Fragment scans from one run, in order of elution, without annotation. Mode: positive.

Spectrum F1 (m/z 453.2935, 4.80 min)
**very strong (above 50% of base peak)** 453.293
**medium (5-20%)** 133.081
**weak (below 5%)** 450.785, 177.108, 89.055, 221.138, 85.097, 155.095, 451.790, 144.073, 451.286, 265.163, 450.290, 164.099, 99.111, 283.177, 411.159, 91.055, 269.064, 188.100, 195.118, 351.198, 442.818, 83.077, 109.099, 420.671, 257.255, 351.046

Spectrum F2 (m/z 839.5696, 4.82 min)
**very strong (above 50% of base peak)** 839.569
**weak (below 5%)** 835.631, 836.619, 837.637, 835.596

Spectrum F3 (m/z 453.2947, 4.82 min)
**very strong (above 50% of base peak)** 453.293
**weak (below 5%)** 89.054, 450.784, 133.082, 99.111, 113.127, 351.221, 85.097, 451.294, 134.089, 450.282, 177.107, 443.303, 124.090, 127.144, 351.700, 243.153, 415.240, 451.352, 210.107, 309.192, 261.115, 289.145, 111.065, 239.161, 205.102, 426.743, 199.125

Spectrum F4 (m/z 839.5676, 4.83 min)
**very strong (above 50% of base peak)** 839.570
**weak (below 5%)** 835.616, 837.561, 837.495, 680.862, 836.608, 837.608

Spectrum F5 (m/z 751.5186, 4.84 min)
**very strong (above 50% of base peak)** 751.517

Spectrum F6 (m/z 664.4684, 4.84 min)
**very strong (above 50% of base peak)** 663.466
**strong (20-50%)** 664.469

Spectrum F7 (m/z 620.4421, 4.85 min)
**very strong (above 50% of base peak)** 620.442
**weak (below 5%)** 540.005, 393.967

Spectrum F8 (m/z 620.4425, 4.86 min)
**very strong (above 50% of base peak)** 620.442
**weak (below 5%)** 540.009, 477.992

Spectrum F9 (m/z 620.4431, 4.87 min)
**very strong (above 50% of base peak)** 620.444
**weak (below 5%)** 540.009, 321.239

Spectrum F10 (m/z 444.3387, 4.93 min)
**very strong (above 50% of base peak)** 444.338
**medium (5-20%)** 389.171, 315.097, 259.036
**weak (below 5%)** 333.106, 371.159, 179.064, 390.170

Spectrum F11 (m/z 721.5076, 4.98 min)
**very strong (above 50% of base peak)** 721.507
**weak (below 5%)** 718.480, 718.546, 580.723, 365.136, 344.218, 680.409, 719.708, 719.565, 347.246, 537.391, 645.284, 659.126, 267.203, 394.348, 412.230, 496.325, 597.735, 151.075, 169.088, 273.226, 347.177, 719.305, 171.115, 356.283, 537.273, 495.270, 229.079

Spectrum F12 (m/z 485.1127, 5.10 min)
**very strong (above 50% of base peak)** 485.119, 469.328
**medium (5-20%)** 355.285, 482.321, 439.311, 483.304, 373.221, 352.075, 173.084, 483.362, 99.075, 441.342, 223.177, 468.323, 483.232, 245.153, 271.229, 425.020, 240.195, 420.122, 137.129, 210.033, 124.117, 471.341, 305.179, 339.258, 424.337, 434.527

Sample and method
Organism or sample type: Homo sapiens
Mass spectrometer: maXis
Sample: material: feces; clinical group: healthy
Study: DrugMetabolism
Keywords: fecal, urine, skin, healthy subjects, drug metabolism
